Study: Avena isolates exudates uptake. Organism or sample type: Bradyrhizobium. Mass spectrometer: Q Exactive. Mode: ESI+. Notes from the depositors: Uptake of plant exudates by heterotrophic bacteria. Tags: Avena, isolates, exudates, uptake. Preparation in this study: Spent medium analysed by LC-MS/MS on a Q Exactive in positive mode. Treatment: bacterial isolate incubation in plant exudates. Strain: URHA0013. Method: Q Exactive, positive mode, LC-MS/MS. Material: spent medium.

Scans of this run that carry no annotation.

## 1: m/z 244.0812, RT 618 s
69.9789 (3), 84.0451 (5), 85.0289 (3), 97.0291 (35), 114.0555 (3), 130.0504 (100), 130.9391 (4), 142.0504 (7), 175.1357 (3), 180.0664 (18), 185.0037 (3), 208.0601 (5), 225.9697 (3), 226.0720 (63), 244.0813 (7)

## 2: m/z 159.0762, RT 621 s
58.0661 (5), 60.0453 (2), 70.0299 (2), 70.0663 (10), 71.0501 (9), 72.0453 (7), 76.9288 (15), 83.0501 (3), 85.0769 (8), 86.0609 (2), 88.0403 (6), 96.0450 (2), 98.0355 (2), 102.0555 (11), 112.0762 (6), 113.0720 (12), 114.0555 (28), 131.0820 (100), 132.0852 (3), 142.0505 (9), 159.0770 (16)

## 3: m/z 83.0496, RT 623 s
53.0032 (3), 53.0396 (6), 55.0189 (2), 55.0553 (78), 56.0506 (5), 56.0586 (2), 64.9798 (35), 83.0500 (100)

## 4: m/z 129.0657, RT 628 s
56.0505 (8), 60.0454 (10), 69.0345 (10), 82.0658 (5), 83.0612 (96), 84.0452 (58), 129.0662 (100)

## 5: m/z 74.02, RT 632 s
63.9905 (100)

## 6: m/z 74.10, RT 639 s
56.0505 (1), 74.0974 (100)

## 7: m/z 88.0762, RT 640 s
70.0662 (27), 72.0454 (4), 72.0818 (16), 88.0766 (100)

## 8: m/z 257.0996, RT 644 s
80.9488 (12), 90.9822 (6), 212.8360 (5), 257.0997 (100)

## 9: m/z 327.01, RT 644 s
98.9850 (100), 130.8931 (3), 174.9925 (57), 251.0014 (16), 297.8780 (4)

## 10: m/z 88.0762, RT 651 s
68.0504 (1), 70.0661 (28), 72.0454 (4), 72.0818 (15), 88.0766 (100)

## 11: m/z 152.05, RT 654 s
58.0663 (18), 59.0741 (18), 61.9769 (1), 97.9769 (2), 152.0477 (100)

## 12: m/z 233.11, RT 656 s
112.0738 (13), 144.9934 (56), 174.0767 (100), 175.0808 (3), 212.8362 (3), 233.1139 (22)

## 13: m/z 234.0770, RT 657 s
88.0226 (6), 103.0765 (5), 112.0739 (10), 144.9933 (100), 174.0767 (35), 234.0768 (41)

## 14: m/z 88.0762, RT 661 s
70.0661 (28), 72.0453 (4), 72.0817 (16), 88.0765 (100)

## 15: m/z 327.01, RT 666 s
98.9849 (100), 107.1198 (3), 150.9373 (4), 164.8893 (3), 174.9927 (47), 251.0001 (16), 313.8972 (3)

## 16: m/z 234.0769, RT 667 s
73.0697 (5), 92.9287 (5), 112.0739 (30), 144.9931 (100), 174.0767 (69), 175.0791 (6), 181.1234 (6), 212.8380 (7), 234.0773 (63)

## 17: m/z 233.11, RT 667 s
112.0738 (9), 132.0661 (6), 144.9934 (41), 174.0765 (100), 175.0798 (2), 233.1138 (21)

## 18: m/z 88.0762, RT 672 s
70.0661 (29), 71.0695 (1), 72.0453 (4), 72.0817 (21), 88.0765 (100)

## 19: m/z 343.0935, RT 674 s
96.0508 (4), 131.9610 (3), 152.0324 (16), 170.0431 (21), 198.0746 (4), 214.0502 (8), 343.0942 (100)

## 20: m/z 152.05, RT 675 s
58.0662 (13), 59.0740 (21), 89.0605 (3), 134.0607 (3), 152.0477 (100)

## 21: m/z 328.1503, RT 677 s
74.0047 (1), 98.9849 (59), 114.0557 (9), 174.9930 (14), 176.9907 (2), 183.1135 (2), 185.0931 (2), 227.1033 (62), 228.1065 (3), 251.0004 (3), 282.1437 (2), 286.1398 (1), 310.1406 (2), 328.1512 (100)

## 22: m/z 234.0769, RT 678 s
50.0763 (4), 52.9673 (3), 87.9851 (4), 112.0740 (29), 144.9935 (100), 174.0767 (30), 234.0775 (67)

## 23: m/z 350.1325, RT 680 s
55.0624 (2), 76.9745 (2), 84.9485 (2), 234.1225 (22), 249.0855 (16), 278.1116 (55), 322.1375 (14), 350.1336 (100)

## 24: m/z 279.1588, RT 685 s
57.0710 (9), 71.0864 (4), 86.0972 (4), 104.1079 (21), 149.0239 (100), 150.0272 (3), 167.0346 (5), 221.0195 (34)

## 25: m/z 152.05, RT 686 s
53.9042 (1), 58.0663 (13), 59.0740 (17), 134.0614 (2), 140.9523 (1), 152.0477 (100)

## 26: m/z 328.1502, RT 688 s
98.9849 (33), 114.0554 (11), 168.0644 (2), 174.9929 (9), 176.9893 (3), 183.1133 (2), 185.0932 (4), 196.0724 (17), 210.1249 (5), 227.1032 (74), 228.1074 (5), 252.9982 (2), 282.1464 (4), 286.1405 (2), 328.1512 (100)

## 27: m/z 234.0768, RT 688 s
57.0708 (4), 103.0394 (5), 111.1181 (4), 112.0740 (27), 144.9935 (100), 174.0775 (6), 212.8303 (4), 234.0770 (57)

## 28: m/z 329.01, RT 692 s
70.0828 (3), 94.0949 (3), 98.9849 (100), 134.0328 (5), 174.9923 (34), 176.9897 (22), 181.0353 (4), 196.0727 (51), 197.0764 (5), 216.9872 (13), 227.1033 (36), 228.1061 (5), 251.0015 (5), 252.9986 (14), 303.0059 (4)

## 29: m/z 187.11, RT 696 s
82.0662 (4), 83.0864 (15), 88.0224 (100), 104.9930 (13), 105.0489 (3), 128.0710 (21), 130.9392 (4), 141.1026 (52), 142.0692 (3), 142.0864 (8), 145.0978 (3), 170.0816 (16), 187.1083 (75)

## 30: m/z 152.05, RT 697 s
58.0661 (12), 59.0740 (19), 104.9110 (1), 134.0604 (6), 152.0477 (100)

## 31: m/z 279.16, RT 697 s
57.0710 (10), 71.0866 (3), 86.0973 (3), 104.1077 (37), 128.1041 (2), 149.0238 (100), 150.0268 (3), 167.0344 (10), 199.9972 (3), 221.0192 (51), 234.9249 (2)

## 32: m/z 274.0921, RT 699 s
70.0844 (2), 75.8746 (2), 90.0194 (3), 97.0292 (54), 109.0291 (5), 127.0396 (12), 130.0504 (100), 142.0507 (17), 192.0658 (13), 210.0764 (3), 226.0715 (33), 230.9868 (6), 234.0767 (5), 238.0719 (82), 239.0741 (4), 256.0818 (40), 274.0932 (28)

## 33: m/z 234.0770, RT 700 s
58.9291 (3), 88.0221 (4), 112.0739 (39), 143.8177 (4), 144.9934 (100), 188.1174 (4), 234.0775 (65)

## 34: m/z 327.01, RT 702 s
80.0860 (2), 89.0042 (3), 98.9850 (100), 174.9929 (44), 197.0102 (3), 251.0005 (14)

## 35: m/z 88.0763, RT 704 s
70.0662 (30), 72.0454 (5), 72.0818 (16), 88.0766 (100)

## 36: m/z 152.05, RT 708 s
58.0662 (17), 59.0740 (24), 89.0607 (2), 152.0479 (100)

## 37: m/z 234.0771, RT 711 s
112.0738 (26), 128.9536 (6), 144.9934 (100), 205.1164 (6), 206.9062 (7), 234.0775 (77)

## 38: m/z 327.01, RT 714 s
61.0827 (3), 82.0489 (3), 98.9850 (100), 105.0789 (3), 124.0123 (2), 174.9927 (41), 251.0004 (12)

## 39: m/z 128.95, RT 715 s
55.0553 (31), 58.0660 (14), 62.9827 (100), 82.0662 (16)

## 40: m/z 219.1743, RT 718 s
62.9827 (2), 91.9968 (2), 121.8670 (2), 203.1425 (3), 205.1596 (2), 219.1749 (100)
